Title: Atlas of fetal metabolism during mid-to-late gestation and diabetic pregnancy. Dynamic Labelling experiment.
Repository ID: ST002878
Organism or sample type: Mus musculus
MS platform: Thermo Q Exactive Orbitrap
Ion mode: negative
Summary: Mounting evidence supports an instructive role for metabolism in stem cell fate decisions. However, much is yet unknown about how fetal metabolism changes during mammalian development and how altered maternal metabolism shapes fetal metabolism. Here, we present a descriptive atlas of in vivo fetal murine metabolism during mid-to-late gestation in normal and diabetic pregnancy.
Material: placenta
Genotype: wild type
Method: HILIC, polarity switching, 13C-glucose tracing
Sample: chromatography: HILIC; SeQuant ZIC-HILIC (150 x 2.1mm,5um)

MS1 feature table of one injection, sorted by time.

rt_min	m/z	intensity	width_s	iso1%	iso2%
3.55	429.190	3.0e4	26	-	-
3.55	400.120	1.8e4	16	-	-
3.55	281.902	1.3e4	100	-	-
3.55	81.044	1.2e4	88	-	-
3.60	240.084	8.0e4	26	-	-
3.60	221.029	7.8e4	19	-	-
3.60	262.066	2.1e4	23	-	-
3.60	122.023	1.8e4	116	-	-
3.60	407.146	1.8e4	16	-	-
3.60	256.093	1.5e4	13	-	-
3.60	278.928	9.1e3	19	-	-
3.65	180.032	8.5e4	45	-	-
3.65	180.040	7.5e4	26	-	-
3.65	165.054	1.8e4	35	-	-
3.65	432.117	1.7e4	16	-	-
3.65	94.982	1.2e4	23	-	-
3.65	138.986	1.2e4	32	-	-
3.71	161.008	1.7e5	13	-	-
3.71	198.953	1.7e5	164	-	-
3.71	88.039	1.3e5	26	-	-
3.71	379.014	7.4e4	13	-	-
3.71	71.012	7.3e4	16	-	-
3.71	173.092	3.7e4	54	-	-
3.71	370.954	2.6e4	13	-	-
3.71	328.106	2.6e4	16	-	-
3.71	273.076	2.3e4	16	-	-
3.71	202.071	2.2e4	74	-	-
3.71	243.080	2.2e4	22	-	-
3.71	199.953	2.0e4	113	-	-
3.71	306.062	1.7e4	13	-	-
3.71	157.010	1.6e4	13	-	-
3.71	235.075	1.5e4	13	-	-
3.76	79.956	1.1e5	32	-	-
3.76	356.028	5.7e4	13	-	-
3.76	166.059	2.7e4	32	-	-
3.76	100.003	1.3e4	32	-	-
3.76	93.971	1.2e4	19	-	-
3.76	148.006	1.2e4	13	-	-
3.76	122.034	1.1e4	23	-	-
3.76	97.028	1.1e4	16	-	-
